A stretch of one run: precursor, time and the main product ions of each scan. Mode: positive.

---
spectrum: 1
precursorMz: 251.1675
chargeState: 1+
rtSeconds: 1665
mz_array: [123.0822, 105.0730, 107.0875, 106.0750, 103.0487, 119.0845, 120.9100, 135.8852, 134.9827, 120.9761, 101.0539, 111.0428, 116.9925, 179.0915, 144.0893, 130.0843, 159.0779, 120.9915, 136.9258, 224.1379, 125.0592, 130.9939, 113.9564, 137.0598, 152.9029, 211.0962, 131.0857, 153.0524, 135.0708, 194.0970, 119.0238, 128.0679, 162.0983, 173.0789, 173.0987, 121.1024]
intensity_array: [1000, 988, 593, 477, 434, 429, 355, 306, 291, 260, 253, 245, 216, 210, 207, 202, 200, 198, 193, 187, 175, 175, 173, 162, 161, 161, 159, 155, 153, 152, 151, 148, 148, 148, 147, 145]

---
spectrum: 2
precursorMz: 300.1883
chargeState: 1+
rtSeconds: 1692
mz_array: [123.0802, 109.0627, 121.1005, 105.0635, 107.0810, 119.0805, 185.1260, 151.1450, 122.9618, 141.0687, 137.0957, 117.9606, 111.0798, 125.0614, 109.0974, 113.0599, 115.0559, 124.0229, 203.1229, 149.0855, 134.1045, 243.1386, 164.9923, 111.0421, 101.0567, 107.0434, 139.0253, 140.9561, 118.9232, 284.1123, 137.0540, 139.0752, 116.9706, 125.8661, 109.1283, 178.8802]
intensity_array: [1000, 968, 906, 641, 632, 501, 497, 481, 464, 415, 401, 379, 342, 333, 331, 329, 320, 285, 280, 268, 258, 254, 248, 238, 209, 209, 198, 198, 189, 189, 181, 180, 168, 162, 160, 156]

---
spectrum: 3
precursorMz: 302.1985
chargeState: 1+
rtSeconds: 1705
mz_array: [107.0858, 117.0631, 105.0726, 111.0772, 133.1001, 168.9460, 135.0768, 115.9703, 155.0255, 127.0653, 109.1052, 123.1113, 118.9171, 142.0670, 193.1269, 185.0033, 172.9568, 153.0822, 145.1002, 106.0704, 111.0436, 176.0360, 167.0702, 103.9476, 176.1063, 195.0645, 188.9032, 120.0825, 198.1012, 167.0981, 149.1016, 176.0570, 144.9597, 246.0970, 134.1039, 195.1109]
intensity_array: [1000, 761, 570, 504, 469, 449, 380, 352, 343, 317, 314, 313, 310, 309, 303, 282, 281, 274, 264, 253, 252, 247, 243, 240, 236, 229, 229, 221, 218, 216, 210, 201, 198, 196, 186, 186]

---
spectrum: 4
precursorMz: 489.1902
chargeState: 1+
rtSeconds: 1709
mz_array: [283.1159, 311.1483, 284.1271, 312.1567, 461.1960, 299.1157, 462.1930, 255.1132, 282.1086, 297.1300, 313.1526, 300.1114, 314.1682, 463.2040, 189.0861, 278.1155, 225.1037, 296.1235, 285.1259, 314.8839, 257.1346, 372.2039, 255.9528, 123.0416, 312.2095, 349.0899, 463.0534, 212.0749, 245.0424, 308.9677, 278.2006, 404.2341, 166.0997, 187.0569, 124.0529, 165.8276]
intensity_array: [1000, 795, 479, 420, 274, 262, 230, 221, 209, 204, 178, 163, 162, 154, 153, 146, 124, 116, 109, 107, 102, 102, 101, 96, 92, 88, 88, 87, 85, 84, 81, 80, 79, 78, 77, 76]

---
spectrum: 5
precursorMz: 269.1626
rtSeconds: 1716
mz_array: [107.0859, 186.9708, 158.9739, 111.0415, 111.0735, 119.0894, 133.0045, 131.0822, 109.0752, 161.0927, 134.8920, 135.0756, 129.0648, 149.1339, 190.0558, 123.0757, 147.1106, 105.0713, 152.9077, 145.1071, 112.0441, 128.0577, 133.0917, 136.9316, 116.9924, 122.9667, 123.0438, 106.0679, 144.9556, 158.0945, 123.0029, 191.9918, 209.1126, 120.9665, 165.0818, 130.0913]
intensity_array: [1000, 748, 461, 453, 420, 361, 357, 354, 351, 337, 324, 298, 288, 287, 284, 270, 266, 259, 254, 244, 224, 212, 203, 200, 193, 170, 166, 164, 164, 158, 154, 153, 152, 151, 150, 148]

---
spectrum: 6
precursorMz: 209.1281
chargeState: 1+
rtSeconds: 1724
mz_array: [123.0819, 105.0671, 101.9697, 102.0067, 108.0712, 109.0533, 107.0445, 119.9684, 121.0914, 107.0795, 122.0851, 134.8824, 131.0849, 121.0547, 112.9277, 108.9603, 165.0333, 105.0990, 121.1171, 136.0689, 182.0515, 130.0644, 117.0466, 167.0437, 118.9264, 128.8721, 102.0376, 105.1231, 107.1258, 116.0712, 153.0715, 120.0228, 135.0834, 117.0710, 113.9680, 131.1304]
intensity_array: [1000, 849, 747, 498, 463, 411, 408, 408, 385, 379, 370, 341, 319, 288, 277, 250, 246, 232, 222, 216, 200, 199, 193, 188, 163, 163, 153, 134, 123, 114, 112, 111, 110, 110, 109, 105]

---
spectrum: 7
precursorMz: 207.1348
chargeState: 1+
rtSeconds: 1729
mz_array: [146.0940, 116.9905, 107.0455, 103.0101, 105.0304, 105.0677, 102.0270, 181.0824, 107.0637, 180.0599, 109.0642, 146.0554, 101.0163, 146.9487, 168.9169, 167.0779, 107.0862, 181.1171, 134.8805, 103.0534, 192.0374, 105.1265, 172.1094, 149.0538, 172.8683, 110.1143, 108.0828, 133.9142, 106.0695, 109.9946, 121.0678, 177.1400, 132.9032, 146.9753, 155.0751, 172.9049]
intensity_array: [1000, 584, 578, 565, 559, 558, 555, 425, 377, 352, 319, 291, 255, 244, 238, 238, 237, 218, 199, 184, 173, 161, 160, 158, 156, 156, 141, 139, 135, 130, 125, 125, 123, 119, 114, 113]

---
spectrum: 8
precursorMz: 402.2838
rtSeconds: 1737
mz_array: [144.0974, 107.0779, 269.1381, 110.1032, 122.1021, 104.0739, 131.0769, 210.0657, 177.1319, 211.0969, 238.8732, 156.8837, 174.9514, 143.0778, 179.0849, 328.1038, 121.1035, 177.0921, 216.9941, 178.1653, 114.9464, 185.1497, 221.0840, 158.0111, 240.8807, 385.2051, 319.9189, 133.0826, 123.1067, 206.9509, 103.0543, 148.9405, 123.0505, 205.1464, 109.0679, 220.8852]
intensity_array: [1000, 800, 673, 576, 569, 412, 405, 397, 393, 389, 386, 377, 371, 351, 333, 325, 323, 302, 294, 290, 271, 260, 239, 229, 224, 223, 220, 220, 219, 215, 215, 211, 202, 199, 199, 197]

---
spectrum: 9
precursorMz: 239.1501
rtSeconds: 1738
mz_array: [123.0791, 119.0821, 110.0935, 105.0680, 155.1148, 121.1041, 140.0474, 112.9660, 115.0495, 113.9633, 136.0733, 165.0674, 109.0688, 121.0671, 117.0056, 137.1055, 124.1154, 153.0564, 138.9121, 193.0543, 121.0244, 195.0608, 125.0926, 140.1021, 120.0748, 100.9316, 122.9698, 107.0839, 139.0815, 122.0790, 166.0528, 123.0279, 104.0578, 100.0359, 130.0778, 120.0441]
intensity_array: [1000, 757, 709, 604, 512, 451, 445, 418, 349, 348, 344, 334, 303, 261, 236, 224, 218, 216, 212, 206, 197, 196, 187, 181, 171, 160, 157, 157, 155, 154, 154, 147, 142, 141, 139, 133]

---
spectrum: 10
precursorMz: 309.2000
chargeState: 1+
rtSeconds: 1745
mz_array: [111.0743, 112.8964, 109.0980, 165.0861, 105.0683, 145.0978, 121.0993, 123.0765, 174.9630, 198.9243, 159.0693, 107.0807, 232.9086, 109.0631, 121.0585, 157.0946, 144.0923, 136.9257, 105.0325, 135.1137, 109.1217, 125.0554, 130.0261, 137.0895, 121.1337, 101.0640, 161.0930, 143.8739, 119.0842, 244.1392, 135.0769, 117.0755, 117.0514, 244.0007, 110.9026, 189.1376]
intensity_array: [1000, 722, 715, 687, 657, 653, 635, 634, 582, 560, 503, 499, 487, 474, 445, 441, 427, 423, 403, 397, 388, 385, 374, 373, 345, 343, 343, 343, 331, 329, 326, 296, 291, 261, 253, 247]

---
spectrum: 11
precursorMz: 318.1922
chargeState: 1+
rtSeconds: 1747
mz_array: [111.0382, 122.0721, 187.1371, 159.1115, 137.0918, 122.0954, 137.9041, 111.0737, 131.9776, 167.0604, 164.9744, 109.1027, 136.9286, 109.0669, 137.0248, 128.9336, 178.1228, 105.0486, 172.1159, 132.9195, 100.9392, 187.1059, 221.1311, 185.0579, 123.0716, 116.0448, 182.9226, 182.0038, 134.1025, 162.1188, 103.0522, 116.0679, 153.8702, 288.1109, 136.0665, 100.0423]
intensity_array: [1000, 694, 636, 548, 451, 430, 413, 412, 399, 378, 369, 338, 338, 336, 319, 310, 307, 299, 289, 289, 288, 288, 279, 277, 276, 270, 265, 255, 248, 235, 225, 222, 221, 218, 215, 213]

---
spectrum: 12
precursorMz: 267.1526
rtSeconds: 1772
mz_array: [119.0830, 123.0768, 117.0687, 105.0671, 107.0841, 135.0968, 135.0718, 121.0582, 126.9641, 133.0941, 109.0637, 165.0536, 176.9583, 147.0771, 133.0623, 135.1275, 194.8913, 121.0805, 183.0787, 140.9504, 147.1109, 179.0420, 197.0990, 108.0783, 146.1097, 131.0906, 106.0619, 129.0686, 159.1029, 104.0548, 116.0548, 144.9181, 118.9170, 137.0522, 239.0928, 158.0857]
intensity_array: [1000, 807, 680, 617, 505, 492, 476, 469, 406, 392, 318, 296, 266, 261, 251, 235, 235, 226, 222, 210, 205, 190, 174, 162, 154, 153, 149, 145, 144, 143, 143, 143, 142, 142, 137, 128]

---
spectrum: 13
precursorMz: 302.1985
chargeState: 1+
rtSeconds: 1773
mz_array: [133.1018, 121.1013, 107.0859, 155.0332, 147.1075, 143.0827, 140.9458, 128.0578, 100.9340, 127.0790, 105.0714, 142.9720, 158.0670, 159.0462, 111.0451, 211.0134, 106.0622, 122.0347, 102.0074, 118.9404, 123.1161, 161.1095, 176.1210, 191.1053, 151.0699, 168.0156, 147.9972, 119.0867, 109.0707, 209.9794, 139.0777, 128.0915, 168.0854, 121.1556, 146.9881, 146.1060]
intensity_array: [1000, 965, 919, 861, 832, 795, 744, 718, 671, 670, 668, 643, 616, 533, 530, 510, 505, 502, 448, 415, 415, 408, 392, 383, 381, 367, 358, 355, 354, 352, 347, 336, 332, 322, 321, 317]

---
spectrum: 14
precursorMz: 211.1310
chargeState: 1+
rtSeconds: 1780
mz_array: [117.0713, 122.9652, 116.9895, 109.0614, 120.9485, 108.9692, 119.0842, 131.0456, 120.0851, 120.0373, 134.8966, 116.0598, 101.0343, 135.8925, 131.9258, 141.0467, 105.0730, 135.0798, 110.0906, 106.0245, 128.0580, 173.0330, 123.0867, 169.0468, 101.0589, 104.0577, 120.9838, 103.0535, 121.0979, 149.8975, 138.9924, 120.8719, 163.0024, 139.0276, 142.0766, 117.1123]
intensity_array: [1000, 762, 751, 743, 583, 566, 518, 518, 505, 490, 482, 471, 443, 440, 422, 409, 408, 384, 383, 373, 325, 312, 303, 302, 298, 298, 297, 294, 279, 255, 252, 252, 248, 229, 207, 207]

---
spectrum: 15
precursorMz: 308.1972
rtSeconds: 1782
mz_array: [123.0741, 196.1379, 105.0744, 101.0594, 109.0965, 189.0913, 125.0880, 109.9691, 116.9702, 143.0838, 122.0477, 144.9539, 117.0664, 113.9611, 179.1515, 192.8776, 165.0862, 119.0843, 142.0887, 125.0610, 129.0601, 160.0766, 157.0852, 198.9286, 216.9098, 187.1050, 121.0420, 174.0988, 101.0264, 115.9702, 176.0438, 136.0742, 189.1212, 109.9914, 114.9537, 130.0697]
intensity_array: [1000, 936, 676, 654, 624, 614, 571, 549, 469, 454, 426, 350, 333, 333, 333, 331, 313, 313, 307, 302, 294, 293, 283, 281, 280, 278, 266, 255, 252, 238, 233, 232, 232, 227, 226, 224]

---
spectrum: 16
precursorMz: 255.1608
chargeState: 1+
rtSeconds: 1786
mz_array: [172.9552, 144.9602, 146.9599, 174.9538, 108.9842, 145.9644, 105.0682, 123.0778, 109.1045, 119.0858, 116.9917, 145.0942, 145.0673, 111.0233, 173.9563, 173.0700, 124.0851, 121.1007, 109.0689, 139.0742, 101.9428, 101.9672, 111.0748, 100.9362]
intensity_array: [1000, 813, 165, 102, 79, 73, 56, 48, 41, 39, 38, 38, 37, 36, 34, 33, 31, 28, 25, 23, 22, 21, 21, 20]

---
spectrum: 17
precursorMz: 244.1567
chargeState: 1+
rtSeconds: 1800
mz_array: [105.0709, 123.0842, 123.1126, 111.0763, 102.8886, 122.9688, 141.0650, 109.0979, 119.0845, 122.9437, 106.0609, 109.0623, 135.0756, 120.9158, 134.8923, 124.0776, 228.1181, 100.9309, 120.9537, 162.0938, 120.0923, 114.9753, 123.0529, 101.0547, 125.0925, 172.1032, 200.1387, 108.0567, 100.9668, 108.0911, 116.0607, 127.0522, 128.0612, 158.0854, 111.0391, 114.0261]
intensity_array: [1000, 874, 671, 660, 530, 521, 490, 486, 481, 461, 450, 430, 339, 338, 325, 322, 319, 306, 287, 280, 278, 271, 267, 262, 254, 246, 246, 243, 236, 227, 222, 210, 210, 210, 204, 195]

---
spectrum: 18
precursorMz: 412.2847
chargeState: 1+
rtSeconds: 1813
mz_array: [105.0685, 119.0875, 183.1157, 131.0824, 145.1060, 171.1213, 121.1005, 143.0800, 147.1194, 181.0950, 225.1583, 161.1309, 107.0827, 172.1181, 159.1154, 173.1311, 199.1478, 117.0642, 176.1104, 149.0960, 201.1598, 227.1473, 109.0620, 223.1498, 157.0998, 109.1043, 123.0768, 185.1257, 279.2090, 115.0577, 228.1557, 143.9692, 187.1422, 187.1093, 198.1305, 180.0883]
intensity_array: [1000, 980, 833, 812, 745, 624, 619, 579, 529, 500, 498, 480, 451, 432, 423, 422, 413, 394, 392, 329, 323, 322, 305, 290, 275, 262, 250, 245, 242, 240, 239, 239, 225, 224, 223, 222]

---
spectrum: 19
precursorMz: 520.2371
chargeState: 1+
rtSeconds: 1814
mz_array: [466.1971, 420.1953, 422.2070, 184.0730, 467.2035, 464.1933, 421.1973, 404.1545, 484.2112, 468.2119, 423.2244, 104.1075, 253.1995, 502.2308, 361.1548, 419.1959, 214.0016, 406.1809, 159.1148, 418.1799, 424.2248, 196.0388, 486.2140, 307.0984, 407.1815, 364.1849, 345.1328, 439.2020, 303.0750, 331.1176, 389.1684, 282.0941, 333.1244, 215.1872, 438.2037, 224.1137]
intensity_array: [1000, 624, 341, 319, 275, 253, 193, 190, 179, 178, 160, 159, 156, 155, 150, 133, 120, 119, 98, 92, 82, 82, 82, 79, 77, 71, 70, 68, 66, 65, 65, 63, 63, 59, 58, 56]

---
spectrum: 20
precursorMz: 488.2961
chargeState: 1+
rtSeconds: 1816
mz_array: [488.2997, 436.2437, 470.2838, 413.2690, 435.2538, 454.2570, 390.2646, 392.2505, 434.2509, 472.2936, 471.2764, 119.0787, 185.1314, 159.1111, 199.1417, 391.2627, 319.1146, 414.2751, 205.1545, 145.9933, 346.1439, 229.1478, 393.2430, 424.2040, 470.1749, 255.1783, 368.1474, 262.0966, 173.1356, 455.2556, 473.2841, 184.1157, 107.9761, 434.7748, 269.0735, 203.1162]
intensity_array: [1000, 511, 429, 392, 205, 204, 202, 195, 163, 161, 156, 115, 111, 105, 103, 100, 95, 90, 86, 86, 80, 78, 78, 76, 69, 67, 67, 66, 66, 65, 64, 63, 62, 61, 61, 61]

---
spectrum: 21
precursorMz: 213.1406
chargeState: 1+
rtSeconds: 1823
mz_array: [165.0630, 131.0671, 115.0533, 132.9288, 120.9604, 120.0656, 143.0714, 111.9734, 116.8996, 110.0658, 116.0595, 197.0921, 144.0839, 102.9489, 109.0859, 170.0887, 116.9957, 121.1027, 121.9724, 119.0828, 165.1295, 128.0076, 121.0693, 100.9584, 110.9239, 110.1008, 160.1007, 109.0603, 190.9799, 103.0449, 105.0083, 168.0463, 132.0432, 107.0821, 140.9231, 112.9757]
intensity_array: [1000, 516, 500, 363, 357, 331, 328, 306, 303, 292, 283, 270, 263, 241, 224, 219, 217, 214, 214, 211, 196, 189, 172, 170, 167, 166, 161, 157, 153, 148, 144, 144, 143, 129, 122, 114]

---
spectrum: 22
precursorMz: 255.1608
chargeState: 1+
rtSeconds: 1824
mz_array: [172.9547, 144.9612, 119.0837, 108.9860, 174.9485, 105.0728, 146.9540, 173.9580, 107.0834, 123.0785, 145.9636, 106.0688, 171.9731, 145.0425, 111.0396, 107.0448, 120.9542, 173.0728, 100.9339, 109.0962, 174.9898, 121.1086, 132.0831, 143.0827, 129.0706, 137.0792, 141.0692, 100.0148, 146.9958, 106.0920, 117.0752, 133.0590, 116.9926]
intensity_array: [1000, 886, 119, 105, 98, 96, 87, 70, 69, 66, 53, 53, 48, 48, 44, 39, 36, 32, 32, 28, 27, 27, 26, 26, 25, 25, 24, 22, 22, 21, 21, 21, 21]

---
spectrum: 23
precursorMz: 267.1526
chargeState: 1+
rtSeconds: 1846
mz_array: [107.0836, 105.0690, 100.9327, 121.0999, 111.0414, 119.0834, 134.8897, 117.0689, 123.1054, 115.0470, 120.0920, 138.9808, 211.1281, 133.1026, 110.9767, 122.0622, 116.9905, 145.0989, 145.0655, 118.9216, 111.0831, 158.9700, 184.1156, 137.0902, 144.0941, 149.0956, 210.1291, 131.0793, 139.0897, 109.0611, 123.1657, 101.0102, 130.0757, 103.0328, 125.0549, 163.1223]
intensity_array: [1000, 899, 816, 670, 565, 399, 382, 359, 316, 294, 259, 243, 230, 222, 221, 220, 213, 206, 196, 178, 174, 170, 170, 167, 164, 163, 162, 160, 160, 150, 140, 135, 133, 130, 130, 130]

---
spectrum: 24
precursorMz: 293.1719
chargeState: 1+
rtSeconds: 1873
mz_array: [120.0832, 119.0837, 123.0785, 109.0977, 105.0669, 134.8856, 175.9165, 135.1194, 111.0759, 152.0675, 120.9545, 133.0961, 161.1318, 176.1082, 162.9136, 109.0662, 161.0937, 104.9530, 138.1042, 260.8780, 136.0810, 211.9060, 131.1559, 120.1283, 137.0596, 218.1198, 128.9791, 106.0339, 115.0392, 131.0061, 156.0888, 133.0049, 182.9948, 173.1134, 112.9980, 145.1040]
intensity_array: [1000, 622, 598, 547, 510, 425, 413, 375, 367, 363, 352, 334, 321, 302, 300, 288, 282, 276, 275, 265, 250, 240, 234, 230, 230, 225, 207, 196, 189, 165, 164, 162, 161, 159, 158, 158]

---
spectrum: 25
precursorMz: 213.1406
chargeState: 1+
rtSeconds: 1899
mz_array: [100.9308, 105.0745, 103.0514, 120.9436, 120.0680, 122.9415, 131.9308, 157.1021, 128.0461, 102.0323, 168.0903, 143.0617, 143.0037, 107.0913, 169.0758, 141.0728, 132.9013, 129.0266, 182.0718, 130.0679, 103.0804, 107.0479, 117.0668, 136.8923, 131.0013, 154.0758, 100.9655, 154.1212, 177.0640, 170.1022, 144.0525, 134.1689, 157.1690, 118.0617]
intensity_array: [1000, 841, 708, 609, 583, 568, 447, 433, 369, 348, 331, 315, 296, 292, 289, 289, 282, 245, 237, 223, 217, 217, 191, 175, 161, 155, 145, 140, 135, 132, 125, 119, 110, 106]

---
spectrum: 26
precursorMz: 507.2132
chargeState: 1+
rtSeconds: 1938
mz_array: [149.0008, 105.0697, 148.1170, 199.1023, 184.0768, 109.0937, 121.0939, 159.1146, 136.0598, 133.0958, 149.1308, 357.2672, 209.1156, 167.1349, 395.2064, 123.0554, 391.1826, 337.8147, 413.2185, 135.1098, 163.1099, 101.0709, 271.0877, 124.9966, 407.1678, 131.0780, 242.1855, 127.0336, 242.2127, 213.0341, 297.0609, 174.1494, 211.1379, 409.1866, 147.1168, 239.0304]
intensity_array: [1000, 915, 702, 628, 613, 594, 583, 571, 561, 557, 554, 546, 529, 491, 484, 477, 461, 452, 452, 434, 433, 432, 427, 425, 421, 415, 412, 401, 395, 388, 380, 379, 372, 370, 365, 357]

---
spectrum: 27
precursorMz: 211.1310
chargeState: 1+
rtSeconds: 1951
mz_array: [115.0715, 119.9748, 105.0710, 117.9925, 109.0573, 117.0510, 100.9303, 168.0612, 122.0690, 129.0719, 102.0287, 120.9497, 140.0455, 116.9863, 109.0955, 170.0944, 118.0264, 128.0630, 120.0103, 139.0511, 110.9474, 156.0698, 135.0765, 134.9133, 108.9942, 105.1033, 123.0130, 120.9889, 151.0533, 135.1489, 130.8936, 127.0090, 107.0718, 116.0674, 103.0509, 129.9273]
intensity_array: [1000, 814, 756, 645, 630, 586, 578, 536, 535, 505, 468, 452, 397, 395, 360, 360, 354, 337, 295, 255, 247, 224, 217, 205, 203, 203, 199, 191, 184, 181, 178, 174, 171, 170, 165, 165]

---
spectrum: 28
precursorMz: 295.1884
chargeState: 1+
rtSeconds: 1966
mz_array: [107.0855, 123.0786, 111.0792, 134.1019, 105.0686, 159.1093, 109.1024, 150.9507, 119.0844, 123.1131, 134.8900, 177.1002, 123.0489, 150.0636, 146.1158, 122.0716, 157.0934, 173.1360, 162.0938, 138.9586, 171.0770, 152.9093, 131.0794, 158.8953, 111.0407, 135.1088, 101.0566, 162.8763, 209.0501, 143.0884, 128.0606, 144.1048, 151.1252, 167.0788, 111.9889, 146.9733]
intensity_array: [1000, 967, 795, 578, 544, 435, 423, 411, 408, 398, 379, 328, 311, 310, 307, 281, 274, 270, 255, 248, 243, 231, 231, 231, 227, 225, 225, 224, 220, 211, 208, 192, 189, 177, 168, 166]

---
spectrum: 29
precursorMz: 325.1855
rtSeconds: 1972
mz_array: [109.0659, 123.0776, 145.1000, 196.1334, 109.0921, 119.0847, 107.0845, 113.0622, 123.0515, 124.0342, 105.0646, 123.9775, 121.0985, 140.9913, 178.0737, 111.0746, 136.9377, 195.0161, 113.9846, 160.0475, 109.0253, 111.0014, 159.0822, 158.0779, 158.0164, 159.1114, 131.0694, 127.1046, 208.8395, 210.1291, 195.1660, 148.9449, 133.0998, 202.0988, 115.0225, 149.9879]
intensity_array: [1000, 847, 637, 505, 439, 439, 420, 415, 400, 378, 291, 269, 258, 257, 247, 246, 230, 224, 220, 212, 208, 207, 205, 203, 202, 195, 185, 183, 183, 179, 176, 175, 173, 168, 166, 156]

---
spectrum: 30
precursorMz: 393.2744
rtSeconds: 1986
mz_array: [123.0541, 109.0630, 124.0573, 106.0283, 107.0840, 123.1113, 101.0555, 123.1539, 148.8555, 143.0958, 144.9674, 119.0835, 239.1760, 114.0429, 125.0861, 151.1147, 336.2051, 115.0859, 275.1445, 117.0712, 260.1148, 187.1357, 194.9642, 148.9162, 161.9987]
intensity_array: [1000, 137, 111, 97, 89, 80, 76, 64, 63, 49, 45, 43, 41, 40, 38, 35, 33, 30, 28, 25, 22, 22, 22, 21, 20]

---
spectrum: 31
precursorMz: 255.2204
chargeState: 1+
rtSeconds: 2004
mz_array: [144.9616, 172.9538, 146.9573, 105.0689, 174.9503, 109.0995, 107.0847, 119.0844, 108.9835, 173.9575, 145.9616, 111.0788, 123.0853, 129.0727, 145.0980, 160.1165, 173.0654, 105.1090, 131.0876, 173.1156, 144.0903, 133.1024, 120.0847, 130.0617, 108.0850, 143.0798, 109.9935, 145.1686, 185.1098, 172.0901, 110.1087, 227.1608, 146.0655, 146.0932, 145.1353, 159.1081]
intensity_array: [1000, 974, 229, 200, 189, 134, 116, 113, 94, 90, 89, 67, 57, 43, 42, 42, 42, 37, 35, 35, 30, 30, 28, 27, 26, 26, 25, 24, 24, 24, 23, 23, 22, 22, 21, 20]

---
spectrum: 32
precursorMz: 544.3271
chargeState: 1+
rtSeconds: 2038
mz_array: [184.0728, 104.1068, 123.0442, 125.0003, 333.2393, 185.0758, 146.9813, 184.1943, 147.0439, 166.0619, 123.1128, 105.1089, 111.0447, 163.0770, 485.2715, 334.2481, 137.0557, 305.2467, 184.2237, 105.0679, 189.0620]
intensity_array: [1000, 501, 348, 135, 85, 65, 39, 34, 33, 31, 30, 30, 28, 27, 25, 23, 22, 21, 21, 20, 20]

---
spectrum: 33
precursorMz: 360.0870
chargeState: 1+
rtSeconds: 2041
mz_array: [172.9553, 174.9528, 125.1073, 144.9602, 146.9576, 173.9585, 126.0954, 175.9559]
intensity_array: [1000, 697, 273, 145, 94, 90, 65, 41]

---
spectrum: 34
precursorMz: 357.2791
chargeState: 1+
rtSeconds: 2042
mz_array: [172.9557, 125.1072, 144.9604, 126.0932, 173.9592]
intensity_array: [1000, 140, 132, 43, 25]

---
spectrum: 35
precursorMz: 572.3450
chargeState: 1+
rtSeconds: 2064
mz_array: [123.0443, 184.0726, 361.2727, 147.0438, 104.1058, 124.0478, 123.1156, 109.1010, 163.0741, 362.2800, 283.2631, 137.0600, 123.1414, 111.0426, 149.0592, 107.0825, 215.1262, 333.2841, 159.1139, 141.0174, 133.0940, 100.1120, 161.0623, 105.0712, 137.0930, 113.0605, 109.0656, 143.0996, 219.1354, 125.0012, 181.0238]
intensity_array: [1000, 234, 222, 151, 117, 79, 72, 69, 67, 60, 54, 49, 46, 41, 35, 34, 30, 30, 30, 28, 26, 24, 24, 24, 24, 23, 23, 22, 22, 21, 21]

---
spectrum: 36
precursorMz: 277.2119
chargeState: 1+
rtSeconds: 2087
mz_array: [149.0236, 121.0300, 105.0707, 121.1003, 137.0589, 119.0828, 107.0836, 123.0841, 135.1135, 137.0903, 150.0235, 124.0379, 131.0956, 109.0995, 117.0669, 133.0994, 159.1213, 144.0877, 147.1157, 149.1281, 158.1087, 143.0834, 178.0773, 115.0589, 125.0924, 149.1628, 102.0432, 122.1032, 105.1236, 160.0902, 191.1398, 103.0490, 116.0621, 154.0670, 108.0823, 191.0051]
intensity_array: [1000, 534, 369, 262, 231, 192, 185, 169, 134, 130, 110, 78, 75, 73, 72, 65, 64, 52, 49, 47, 45, 45, 39, 38, 34, 34, 34, 32, 32, 31, 26, 26, 26, 25, 25, 24]

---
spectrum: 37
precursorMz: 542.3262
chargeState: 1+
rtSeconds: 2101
mz_array: [184.0735, 104.1067, 124.9988, 146.9824, 184.1945, 185.0999, 105.1096, 166.0591, 283.2635, 341.3030, 107.0874, 109.1016]
intensity_array: [1000, 475, 167, 88, 37, 36, 34, 29, 26, 22, 21, 21]

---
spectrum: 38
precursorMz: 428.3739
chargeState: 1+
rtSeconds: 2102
mz_array: [311.2932, 144.1021, 109.1009, 312.2992, 129.0757, 123.1162, 111.1148, 145.1004, 110.1047, 121.1032, 101.0589, 135.1188, 107.0844, 102.0918, 105.0687, 103.0735, 111.0767]
intensity_array: [1000, 520, 139, 121, 80, 56, 46, 46, 41, 35, 35, 34, 34, 29, 25, 24, 23]

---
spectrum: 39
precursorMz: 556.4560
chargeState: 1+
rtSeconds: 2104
mz_array: [283.2635, 199.1328, 284.2661, 109.1025, 200.1369, 110.1013, 199.2554, 201.1328]
intensity_array: [1000, 976, 200, 145, 131, 36, 32, 21]

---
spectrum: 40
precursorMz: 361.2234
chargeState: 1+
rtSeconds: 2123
mz_array: [111.0077, 129.0186, 139.0036, 112.0111, 174.9522, 140.0057, 130.0191, 111.1034]
intensity_array: [1000, 601, 363, 102, 47, 42, 35, 33]

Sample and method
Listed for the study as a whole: rat, mouse
Mass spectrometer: 6530 QTOF/MS
Preparation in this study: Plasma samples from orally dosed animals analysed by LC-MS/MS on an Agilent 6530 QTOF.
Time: 1 h
Material: plasma
Title: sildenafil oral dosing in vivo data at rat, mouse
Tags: sildenafil, in vivo, oral dosing, rat, mouse
